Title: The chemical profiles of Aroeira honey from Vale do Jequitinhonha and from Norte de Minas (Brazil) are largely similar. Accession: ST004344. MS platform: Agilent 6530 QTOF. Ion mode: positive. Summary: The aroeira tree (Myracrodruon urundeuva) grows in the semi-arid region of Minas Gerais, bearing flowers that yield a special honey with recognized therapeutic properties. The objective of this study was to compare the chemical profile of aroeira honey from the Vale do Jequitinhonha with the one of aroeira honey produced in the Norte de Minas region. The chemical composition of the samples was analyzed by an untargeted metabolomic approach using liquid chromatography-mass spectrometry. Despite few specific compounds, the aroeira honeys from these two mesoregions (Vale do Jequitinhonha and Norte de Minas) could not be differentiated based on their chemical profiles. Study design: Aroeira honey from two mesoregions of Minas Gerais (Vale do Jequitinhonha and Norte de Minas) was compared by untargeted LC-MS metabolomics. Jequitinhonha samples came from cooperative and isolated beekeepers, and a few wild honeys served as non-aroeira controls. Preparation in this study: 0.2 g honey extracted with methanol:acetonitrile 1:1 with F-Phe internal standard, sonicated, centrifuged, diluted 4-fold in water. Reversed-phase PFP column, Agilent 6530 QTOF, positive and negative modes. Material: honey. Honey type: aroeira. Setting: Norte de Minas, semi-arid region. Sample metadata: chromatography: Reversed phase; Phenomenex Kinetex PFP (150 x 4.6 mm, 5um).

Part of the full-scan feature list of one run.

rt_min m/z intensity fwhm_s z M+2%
11.95 369.142 1.1e3 4 - -
11.95 455.176 3.5e3 6 1 36
11.95 249.103 3.2e3 5 - -
11.95 123.092 3.2e3 12 - -
11.95 144.168 1.9e3 24 - -
11.95 339.129 1.8e3 5 - -
11.95 163.067 1.3e3 12 - -
11.95 111.083 1.2e3 7 - -
11.96 396.175 3.5e3 5 1 -
11.96 232.129 2.4e3 101 - -
11.96 158.053 1.8e3 6 - -
11.96 245.099 1.4e3 5 - -
11.96 281.035 1.3e3 8 - -
11.96 209.072 1.2e3 8 - -
11.97 130.059 3.4e3 4 - -
11.97 363.168 1.6e3 6 - -
11.97 361.096 1.6e3 7 - -
11.97 186.142 1.5e3 19 - -
11.97 165.047 1.4e3 16 - -
11.97 141.951 1.3e3 21 - -
11.97 251.116 1.3e3 5 - -
11.97 308.131 1.3e3 6 - -
11.97 245.069 1.2e3 5 - -
11.97 136.105 1.2e3 8 - -
11.98 149.051 3.1e3 11 - -
11.98 221.109 2.4e3 4 - -
11.98 105.064 2.4e3 5 - -
11.98 120.074 2.3e3 9 - -
11.98 118.909 2.1e3 6 - -
11.98 247.123 1.7e3 5 - -
11.98 352.089 1.4e3 9 - -
11.98 105.027 1.3e3 4 - -
11.98 281.129 1.3e3 13 - -
11.99 121.023 3.5e3 7 - -
11.99 227.053 3.1e3 9 - -
11.99 176.978 2.6e3 4 - -
11.99 449.785 2.2e3 30 - -
11.99 265.018 2.1e3 9 - -
11.99 123.074 1.7e3 10 - -
11.99 150.085 1.4e3 4 - -
